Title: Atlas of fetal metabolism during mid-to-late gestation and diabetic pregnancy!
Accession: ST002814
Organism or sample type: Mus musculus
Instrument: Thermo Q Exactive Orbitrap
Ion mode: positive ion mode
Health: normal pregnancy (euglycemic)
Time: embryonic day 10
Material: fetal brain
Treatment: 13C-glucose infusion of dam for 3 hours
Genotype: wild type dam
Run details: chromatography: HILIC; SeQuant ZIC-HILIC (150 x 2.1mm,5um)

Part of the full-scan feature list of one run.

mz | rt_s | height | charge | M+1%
749.104 | 518 | 1.3e5 | 1 | 21
375.042 | 518 | 7.8e4 | - | -
413.026 | 518 | 4.3e4 | - | -
382.132 | 518 | 3.0e4 | - | -
214.013 | 518 | 2.8e4 | - | -
433.051 | 518 | 2.4e4 | - | -
175.082 | 518 | 2.0e4 | - | -
173.091 | 518 | 1.8e4 | - | -
256.174 | 518 | 1.3e4 | - | -
494.079 | 521 | 2.7e5 | - | -
142.043 | 521 | 9.7e4 | - | -
569.053 | 521 | 9.6e4 | 1 | 20
142.020 | 521 | 8.7e4 | - | -
156.069 | 521 | 6.9e4 | - | -
241.048 | 521 | 5.2e4 | - | -
519.176 | 521 | 4.9e4 | - | -
890.122 | 521 | 4.9e4 | - | -
156.081 | 521 | 4.8e4 | - | -
156.025 | 521 | 4.5e4 | - | -
160.096 | 521 | 3.5e4 | - | -
382.198 | 521 | 3.0e4 | - | -
150.058 | 521 | 1.3e4 | - | -
234.076 | 524 | 2.8e5 | 1 | 9
565.081 | 524 | 2.8e5 | - | -
212.059 | 524 | 1.8e5 | - | -
635.097 | 524 | 1.4e5 | - | -
157.073 | 524 | 1.3e5 | - | -
220.003 | 524 | 1.1e5 | - | -
156.054 | 524 | 1.1e5 | - | -
446.044 | 524 | 1.1e5 | - | -
367.163 | 524 | 9.3e4 | - | -
212.123 | 524 | 8.5e4 | - | -
156.069 | 524 | 7.5e4 | - | -
250.050 | 524 | 6.0e4 | - | -
343.010 | 524 | 5.8e4 | - | -
710.071 | 524 | 5.4e4 | - | -
143.023 | 524 | 4.9e4 | - | -
309.164 | 524 | 4.3e4 | - | -
125.071 | 524 | 4.2e4 | - | -
327.006 | 524 | 3.9e4 | - | -
156.128 | 524 | 3.7e4 | - | -
319.159 | 524 | 3.7e4 | - | -
171.087 | 524 | 3.4e4 | - | -
494.130 | 524 | 3.4e4 | - | -
111.055 | 524 | 3.2e4 | - | -
82.052 | 524 | 2.4e4 | - | -
156.065 | 524 | 2.3e4 | - | -
449.108 | 524 | 2.3e4 | - | -
246.048 | 524 | 2.3e4 | - | -
261.118 | 524 | 2.2e4 | - | -
912.159 | 524 | 2.2e4 | - | -
245.089 | 524 | 1.9e4 | - | -
139.050 | 524 | 1.6e4 | - | -
115.069 | 524 | 1.4e4 | - | -
276.154 | 527 | 2.7e5 | 1 | 12
262.102 | 527 | 2.3e5 | 1 | 14
305.026 | 527 | 1.8e5 | - | -
268.101 | 527 | 1.6e5 | 1 | 12
221.076 | 527 | 6.6e4 | - | -
232.139 | 527 | 3.3e4 | - | -
142.018 | 527 | 3.0e4 | - | -
116.107 | 527 | 2.3e4 | - | -
304.160 | 527 | 2.2e4 | - | -
142.045 | 530 | 1.1e5 | - | -
141.981 | 530 | 5.3e4 | - | -
349.053 | 530 | 4.6e4 | - | -
639.121 | 530 | 3.6e4 | - | -
142.049 | 530 | 2.6e4 | - | -
223.074 | 530 | 2.6e4 | - | -
186.148 | 530 | 1.5e4 | - | -
185.116 | 530 | 1.2e4 | - | -
248.075 | 533 | 1.1e5 | - | -
205.034 | 533 | 6.2e4 | - | -
142.009 | 533 | 6.0e4 | - | -
379.934 | 533 | 4.6e4 | - | -
248.086 | 533 | 4.2e4 | - | -
403.002 | 533 | 3.9e4 | - | -
179.981 | 533 | 3.4e4 | - | -
142.037 | 533 | 3.3e4 | - | -
183.148 | 533 | 3.2e4 | - | -
220.080 | 533 | 2.7e4 | - | -
146.044 | 533 | 2.4e4 | - | -
142.014 | 533 | 2.4e4 | - | -
136.096 | 533 | 1.4e4 | - | -
283.966 | 533 | 1.2e4 | - | -
459.900 | 536 | 2.7e5 | - | -
335.072 | 536 | 1.7e5 | - | -
502.942 | 536 | 9.6e4 | - | -
203.006 | 536 | 6.6e4 | - | -
261.984 | 536 | 6.4e4 | - | -
184.024 | 536 | 5.2e4 | - | -
146.980 | 536 | 5.0e4 | - | -
240.002 | 536 | 4.3e4 | - | -
457.923 | 536 | 3.6e4 | - | -
359.960 | 536 | 3.3e4 | - | -
443.940 | 536 | 2.6e4 | - | -
210.060 | 536 | 2.5e4 | - | -
270.063 | 536 | 2.2e4 | - | -
457.938 | 536 | 2.2e4 | - | -
655.853 | 536 | 2.2e4 | - | -
